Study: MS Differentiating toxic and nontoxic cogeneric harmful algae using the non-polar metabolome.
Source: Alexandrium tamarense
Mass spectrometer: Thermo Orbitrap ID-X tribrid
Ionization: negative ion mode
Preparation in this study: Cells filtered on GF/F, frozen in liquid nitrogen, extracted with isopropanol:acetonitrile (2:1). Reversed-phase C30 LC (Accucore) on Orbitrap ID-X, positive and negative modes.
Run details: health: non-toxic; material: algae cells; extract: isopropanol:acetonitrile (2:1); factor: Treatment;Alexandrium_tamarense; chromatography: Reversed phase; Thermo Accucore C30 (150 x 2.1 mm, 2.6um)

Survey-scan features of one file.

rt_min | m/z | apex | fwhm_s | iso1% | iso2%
1.93 | 637.323 | 1.2e5 | 4 | - | -
1.93 | 966.386 | 1.1e5 | 3 | - | -
1.93 | 661.152 | 9.5e4 | 4 | - | -
1.93 | 439.286 | 9.0e4 | 7 | - | -
1.93 | 383.223 | 8.6e4 | 6 | - | -
1.93 | 397.238 | 8.3e4 | 4 | - | -
1.94 | 861.465 | 3.4e5 | 12 | - | -
1.94 | 1293.371 | 3.0e5 | 5 | 90 | 69
1.94 | 1247.365 | 2.8e5 | 6 | 108 | 51
1.94 | 367.231 | 2.0e5 | 3 | - | -
1.94 | 455.244 | 1.6e5 | 6 | - | -
1.94 | 399.218 | 1.3e5 | 5 | - | -
1.94 | 264.161 | 1.2e5 | 6 | - | -
1.95 | 373.111 | 3.3e5 | 3 | - | -
1.95 | 851.447 | 3.2e5 | 7 | 53 | -
1.95 | 969.556 | 2.6e5 | 2 | 59 | -
1.95 | 536.345 | 2.6e5 | 5 | 27 | -
1.95 | 159.975 | 2.0e5 | 13 | - | -
1.95 | 1043.499 | 1.8e5 | 7 | - | -
1.95 | 895.473 | 1.1e5 | 6 | - | -
1.95 | 463.286 | 1.1e5 | 4 | - | -
1.95 | 1051.549 | 9.9e4 | 23 | - | -
1.95 | 928.485 | 9.8e4 | 3 | - | -
1.95 | 349.205 | 9.6e4 | 4 | - | -
1.95 | 875.384 | 9.3e4 | 5 | - | -
1.95 | 659.236 | 8.0e4 | 11 | - | -
1.96 | 739.394 | 3.2e5 | 6 | 32 | -
1.96 | 1299.540 | 3.1e5 | 3 | 107 | 65
1.96 | 944.480 | 2.3e5 | 7 | 45 | -
1.96 | 767.426 | 1.2e5 | 7 | - | -
1.97 | 402.114 | 1.3e5 | 4 | - | -
1.98 | 828.567 | 3.2e5 | 4 | 44 | -
1.99 | 588.375 | 4.5e5 | 4 | 37 | -
1.99 | 425.327 | 1.7e5 | 8 | - | -
1.99 | 417.211 | 1.2e5 | 6 | - | -
1.99 | 229.196 | 9.6e4 | 4 | - | -
1.99 | 547.381 | 9.1e4 | 4 | - | -
1.99 | 209.004 | 7.7e4 | 20 | - | -
2.00 | 429.286 | 2.1e5 | 5 | 33 | -
2.00 | 1310.803 | 2.0e5 | 4 | 86 | 50
2.00 | 461.364 | 1.6e5 | 4 | 28 | -
2.00 | 699.381 | 1.6e5 | 6 | 37 | -
2.00 | 483.009 | 8.7e4 | 13 | - | -
2.00 | 637.288 | 7.6e4 | 4 | - | -
2.00 | 521.290 | 1.0e5 | 5 | - | -
2.00 | 544.290 | 9.8e4 | 3 | - | -
2.00 | 507.370 | 9.3e4 | 6 | - | -
2.00 | 1040.516 | 8.9e4 | 6 | - | -
2.00 | 614.390 | 8.0e4 | 6 | - | -
2.00 | 756.454 | 8.0e4 | 9 | - | -
2.01 | 1513.099 | 3.1e5 | 3 | 77 | 39
2.01 | 476.302 | 2.0e5 | 4 | 34 | -
2.01 | 1654.090 | 1.8e5 | 3 | 94 | 61
2.01 | 397.332 | 1.8e5 | 10 | - | -
2.01 | 771.396 | 1.8e5 | 6 | 58 | -
2.01 | 1091.720 | 1.2e5 | 4 | 58 | -
2.01 | 1480.902 | 8.7e4 | 4 | - | -
2.01 | 213.015 | 8.4e4 | 6 | - | -
2.02 | 381.231 | 3.3e5 | 5 | 18 | -
2.02 | 1305.710 | 2.3e5 | 4 | 114 | 33
2.02 | 1796.081 | 2.0e5 | 3 | 42 | -
2.02 | 1550.893 | 1.3e5 | 2 | 116 | -
2.02 | 1480.401 | 1.1e5 | 2 | - | -
2.02 | 447.064 | 1.0e5 | 6 | - | -
2.02 | 1235.718 | 9.1e4 | 3 | 71 | -
2.02 | 1795.076 | 8.4e4 | 3 | - | -
2.03 | 629.348 | 3.1e5 | 6 | 36 | -
2.03 | 1306.212 | 1.6e5 | 3 | 168 | -
2.03 | 990.532 | 1.1e5 | 2 | 131 | -
2.03 | 636.396 | 8.4e4 | 4 | - | -
2.03 | 949.481 | 7.6e4 | 4 | - | -
2.04 | 333.220 | 4.4e5 | 5 | 19 | 30
2.04 | 689.247 | 2.8e5 | 4 | 55 | -
2.04 | 692.459 | 1.7e5 | 4 | - | -
2.04 | 580.339 | 1.4e5 | 4 | - | -
2.04 | 700.427 | 9.8e4 | 4 | - | -
2.04 | 747.396 | 8.4e4 | 3 | - | -
2.04 | 758.485 | 7.7e4 | 4 | - | -
2.05 | 618.385 | 4.4e5 | 8 | 49 | -
2.05 | 646.417 | 1.7e5 | 4 | 42 | -
2.05 | 881.484 | 1.3e5 | 3 | - | -
2.05 | 951.497 | 1.2e5 | 6 | - | -
2.05 | 705.242 | 1.2e5 | 4 | 46 | -
2.05 | 687.218 | 1.2e5 | 8 | - | -
2.05 | 743.341 | 9.7e4 | 5 | 48 | -
2.05 | 450.359 | 9.3e4 | 3 | - | -
2.05 | 601.029 | 8.5e4 | 25 | - | -
2.06 | 879.431 | 2.4e5 | 8 | 55 | 39
2.06 | 769.441 | 1.9e5 | 4 | 42 | -
2.06 | 883.450 | 1.3e5 | 6 | - | -
2.06 | 413.270 | 9.3e4 | 7 | - | -
2.06 | 425.252 | 8.2e4 | 3 | - | -
2.06 | 519.027 | 7.6e4 | 17 | - | -
2.07 | 734.186 | 3.9e5 | 4 | 52 | -
2.07 | 383.328 | 2.3e5 | 3 | - | -
2.07 | 560.380 | 1.8e5 | 5 | - | -
2.07 | 1128.541 | 1.3e5 | 2 | 74 | -
2.07 | 761.412 | 1.3e5 | 3 | - | -
2.07 | 339.290 | 1.0e5 | 5 | - | -
2.07 | 1174.546 | 9.0e4 | 2 | 67 | -
